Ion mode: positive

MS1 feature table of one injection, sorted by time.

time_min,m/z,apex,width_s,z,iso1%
14.98,207.021,1.3e1,2,-,-
14.99,574.529,2.4e1,5,-,-
14.99,498.497,2.4e1,5,-,-
14.99,617.593,1.4e1,4,-,-
14.99,413.264,1.4e1,5,-,-
14.99,589.553,1.3e1,5,-,-
14.99,603.572,1.2e1,7,-,-
14.99,124.968,1.1e1,4,-,-
15.00,604.574,2.9e1,2,-,-
15.00,506.474,2.4e1,8,-,-
15.00,540.552,2.2e1,6,-,-
15.00,591.563,1.4e1,5,-,-
15.01,482.464,2.7e1,8,-,-
15.01,634.629,2.4e1,3,-,-
15.01,544.485,1.8e1,5,-,-
15.01,547.497,1.6e1,6,-,-
15.01,110.971,1.3e1,5,-,-
15.02,620.612,3.9e1,7,-,-
15.02,144.985,3.6e1,9,-,-
15.02,692.697,1.7e1,8,-,-
15.02,466.435,1.7e1,8,-,-
15.02,591.551,1.5e1,3,-,-
15.02,336.322,1.2e1,3,-,-
15.03,541.202,4.3e1,7,-,-
15.03,223.989,4.2e1,7,-,-
15.03,598.464,3.1e1,4,-,-
15.03,644.616,2.0e1,7,-,-
15.03,672.644,1.9e1,5,-,-
15.03,659.631,1.3e1,7,-,-
15.03,594.583,3.4e1,3,1,32
15.03,620.601,3.1e1,5,-,-
15.03,313.911,1.8e1,9,-,-
15.03,484.489,1.5e1,4,-,-
15.03,167.984,1.3e1,5,-,-
15.03,527.544,1.3e1,6,-,-
15.03,111.780,1.0e1,4,-,-
15.04,632.605,2.5e1,3,-,-
15.04,537.524,2.5e1,7,-,-
15.04,533.499,1.7e1,3,-,-
15.04,125.974,1.5e1,3,-,-
15.04,102.508,1.1e1,11,-,-
15.04,724.686,1.0e1,4,-,-
15.05,622.621,3.4e1,8,-,-
15.05,592.581,3.2e1,4,-,-
15.05,520.486,2.8e1,17,-,-
15.05,572.516,2.0e1,8,-,-
15.06,568.586,2.5e1,6,-,-
15.06,241.886,2.3e1,24,-,-
15.06,658.629,1.8e1,3,-,-
15.06,553.559,1.7e1,4,-,-
15.06,509.477,1.6e1,5,-,-
15.06,672.658,1.5e1,4,-,-
15.06,645.627,1.4e1,7,-,-
15.07,594.601,3.7e1,3,-,-
15.07,508.284,2.5e1,5,-,-
15.07,607.594,2.0e1,7,-,-
15.07,504.443,1.8e1,5,1,50
15.07,702.701,1.4e1,4,-,-
15.07,623.638,1.3e1,3,-,-
15.07,670.621,1.1e1,6,-,-
15.07,274.886,1.1e1,4,-,-
15.08,538.525,3.5e1,8,-,-
15.08,506.466,2.4e1,3,-,-
15.08,244.882,2.1e1,9,-,-
15.08,494.800,2.0e1,5,-,-
15.08,247.878,1.4e1,3,-,-
15.09,548.508,3.2e1,5,-,-
15.09,256.920,2.2e1,7,-,-
15.09,101.964,2.1e1,9,-,-
15.09,644.625,1.9e1,4,-,-
15.09,651.664,1.4e1,7,-,-
15.09,566.559,3.6e1,8,-,-
15.09,635.632,2.0e1,8,-,-
15.09,507.468,1.8e1,5,-,-
15.09,495.466,1.2e1,4,-,-
15.09,172.989,1.0e1,5,-,-
15.10,546.504,3.0e1,29,-,-
15.10,630.583,2.2e1,5,-,-
15.10,560.394,2.1e1,5,-,-
15.10,511.509,2.0e1,12,-,-
15.10,529.260,1.6e1,7,-,-
15.10,516.365,1.3e1,3,-,-
15.11,541.201,4.2e1,4,-,-
15.11,554.423,3.2e1,7,-,-
15.11,660.627,2.3e1,3,-,-
15.11,672.630,1.7e1,5,-,-
15.11,595.599,1.7e1,4,-,-
15.11,676.684,1.6e1,2,-,-
15.11,535.512,1.4e1,5,-,-
15.11,670.633,1.2e1,4,-,-
15.11,639.666,1.1e1,5,-,-
15.11,102.127,1.1e1,7,-,-
15.12,145.959,4.9e1,8,-,-
15.12,634.626,3.2e1,5,-,-
15.12,616.581,2.6e1,11,-,-
15.12,554.431,2.5e1,7,-,-
15.12,532.479,2.5e1,9,-,-
15.12,185.992,1.8e1,8,-,-
15.12,619.601,1.7e1,7,-,-
15.12,454.443,1.5e1,3,-,-
